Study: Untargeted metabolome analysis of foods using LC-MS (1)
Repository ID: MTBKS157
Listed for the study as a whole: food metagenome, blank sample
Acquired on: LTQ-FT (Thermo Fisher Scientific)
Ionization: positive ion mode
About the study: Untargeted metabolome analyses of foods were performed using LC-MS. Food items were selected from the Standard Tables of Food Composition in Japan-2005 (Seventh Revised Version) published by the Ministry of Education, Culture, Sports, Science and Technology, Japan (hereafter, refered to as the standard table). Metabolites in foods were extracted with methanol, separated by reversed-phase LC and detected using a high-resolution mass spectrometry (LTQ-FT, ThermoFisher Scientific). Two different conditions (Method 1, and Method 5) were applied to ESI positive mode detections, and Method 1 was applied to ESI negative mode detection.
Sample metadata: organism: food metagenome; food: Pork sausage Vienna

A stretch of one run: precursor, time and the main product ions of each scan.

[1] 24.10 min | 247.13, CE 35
71.9348:6 115.9660:1 118.0094:100 141.0083:2 148.0979:2 150.0634:2 155.1897:1 184.1077:13 201.0615:13 210.9791:7 227.0823:1 229.0998:28 230.1785:64

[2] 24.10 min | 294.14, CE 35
120.0385:4 129.9642:5 147.0428:28 165.1328:2 221.8146:1 230.9897:1 248.0868:4 249.0392:14 252.2733:4 259.0686:13 260.0490:4 276.0699:15 277.1222:100

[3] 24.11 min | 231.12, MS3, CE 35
149.1673:5 160.0984:44 171.9640:6 186.2461:1 196.4354:1 213.0477:100 214.1127:76

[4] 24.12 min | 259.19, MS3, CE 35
110.0759:2 163.8819:1 192.0359:12 203.0729:1 215.1534:67 231.1935:100

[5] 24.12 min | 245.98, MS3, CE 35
141.9398:6 142.9330:11 169.8612:32 170.9507:77 200.0979:9 227.9700:100

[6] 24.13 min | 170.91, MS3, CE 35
69.8008:21 142.2142:22 143.0336:100

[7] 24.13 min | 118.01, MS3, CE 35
71.8805:100

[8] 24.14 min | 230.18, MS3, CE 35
71.9191:2 184.1377:100 188.0273:3 202.1010:6 212.9754:3

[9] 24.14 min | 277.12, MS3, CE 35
92.9407:1 120.0126:100 130.9414:3 147.9128:14 166.1882:6 249.1365:32 260.1032:56

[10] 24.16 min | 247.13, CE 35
72.0064:6 117.9135:100 129.9415:1 183.9696:4 185.0966:2 201.0569:10 201.8247:1 204.9883:2 211.1209:3 212.0190:1 229.0327:25 230.1594:39 232.8736:2

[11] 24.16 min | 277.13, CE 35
109.9515:12 137.9373:5 156.0498:13 163.9516:1 192.0279:6 210.1245:4 213.0763:1 215.2361:11 231.1880:80 235.1853:11 241.0407:2 259.0859:100

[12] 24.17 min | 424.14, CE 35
175.1643:1 177.0331:2 191.9518:5 228.0033:3 259.9766:6 262.9940:1 277.1115:20 278.0911:4 288.1682:1 295.0461:100 309.2215:2 325.7909:2 361.7266:2 392.2913:2 406.2675:4 414.9661:1

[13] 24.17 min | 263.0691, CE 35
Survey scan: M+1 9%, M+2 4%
142.8367:2 170.0619:7 170.9915:16 200.0660:2 227.9903:19 246.0985:100

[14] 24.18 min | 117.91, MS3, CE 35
71.9759:100

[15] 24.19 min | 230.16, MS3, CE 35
184.0830:100 202.0297:6 212.0455:2

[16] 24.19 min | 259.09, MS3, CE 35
110.0580:1 161.0011:2 183.9854:1 191.0431:1 191.9500:6 211.2457:1 213.3986:3 215.2012:39 231.1851:100 241.1493:3

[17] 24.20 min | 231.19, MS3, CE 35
148.9401:5 160.1774:61 172.0184:5 186.2075:5 213.1055:100 214.1238:92

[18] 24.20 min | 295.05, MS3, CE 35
98.9003:2 176.9539:10 244.9902:2 260.0653:29 263.0193:6 277.0885:100 278.0334:37

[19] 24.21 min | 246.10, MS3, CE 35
74.8812:1 142.0280:3 142.9658:3 169.9381:42 170.8985:100 187.9926:1 200.0492:23 218.0931:1 228.0268:94

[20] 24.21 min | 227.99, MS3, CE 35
108.7884:4 151.8288:2 170.9567:6 198.9621:12 199.9223:100

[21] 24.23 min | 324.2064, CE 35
212.1008:2 268.1378:100

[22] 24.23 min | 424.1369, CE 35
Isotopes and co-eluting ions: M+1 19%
174.8803:3 177.0048:2 191.8494:4 260.1132:6 277.0449:18 278.0248:8 295.0376:100 306.0967:2 349.2553:1 392.0984:5 405.6599:1 406.2995:5

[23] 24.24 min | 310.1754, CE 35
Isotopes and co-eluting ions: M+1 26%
116.0702:4 125.9183:20 167.0536:3 173.0347:1 195.0699:47 213.1124:100 221.0858:2 263.8150:1 282.3362:1 292.1676:8 293.1903:5 297.9207:3 300.9053:3

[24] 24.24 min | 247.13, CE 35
118.0807:100 134.8883:6 144.0873:7 184.1886:12 201.0939:13 229.2356:42 230.1426:45

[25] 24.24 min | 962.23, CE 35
599.8914:28 619.9547:100 779.5959:18 923.7205:86

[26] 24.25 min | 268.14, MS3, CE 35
166.1331:1 183.9762:1 212.0929:100 252.1871:6

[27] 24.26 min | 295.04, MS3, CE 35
173.8862:2 177.0411:7 245.0876:2 260.0593:42 263.0380:4 277.1727:100 278.0004:37

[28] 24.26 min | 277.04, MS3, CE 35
99.0305:15 169.9214:7 173.9952:100 216.8967:26 260.0217:10

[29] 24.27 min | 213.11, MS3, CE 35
69.9063:28 116.0299:100

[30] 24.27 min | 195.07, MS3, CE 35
60.2722:2 97.6561:2 125.8359:100 166.9575:22

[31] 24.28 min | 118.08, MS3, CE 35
71.8746:100

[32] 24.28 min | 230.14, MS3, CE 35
83.7052:1 184.0900:100 202.1100:10 212.0506:8

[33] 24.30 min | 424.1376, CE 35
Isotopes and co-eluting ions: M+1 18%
148.1869:1 175.0553:5 176.9150:4 192.0677:4 260.1376:9 277.2340:10 278.0890:7 294.9200:100 305.8517:4 319.9789:1 349.0187:1 405.9580:4

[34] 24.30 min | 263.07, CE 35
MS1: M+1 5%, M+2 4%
142.0006:3 169.9486:30 199.0499:4 226.9829:25 245.1008:100

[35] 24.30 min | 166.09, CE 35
119.9560:100 148.0935:2 148.9860:10

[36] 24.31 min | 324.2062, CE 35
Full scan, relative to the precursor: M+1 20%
212.1789:3 268.1631:100 306.1810:2 311.8412:2

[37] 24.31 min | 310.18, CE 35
98.0380:2 115.8868:7 125.9240:14 195.0739:46 213.1596:100 245.9470:1 251.0815:1 252.2553:1 262.3213:3 267.9019:2 270.1088:2 278.9380:2 289.0729:3 292.1492:19 293.1309:3 299.2851:5 301.3092:5

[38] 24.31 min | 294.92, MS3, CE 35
173.9577:2 176.9716:11 226.8194:1 245.0843:3 259.9897:41 263.0453:4 277.1013:100 278.0488:41

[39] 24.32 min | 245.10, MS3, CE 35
142.0072:11 169.9232:100 187.9175:1 198.8842:8 216.6336:1 227.0419:85

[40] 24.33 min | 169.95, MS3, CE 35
100.1790:6 141.9822:100 164.8570:5
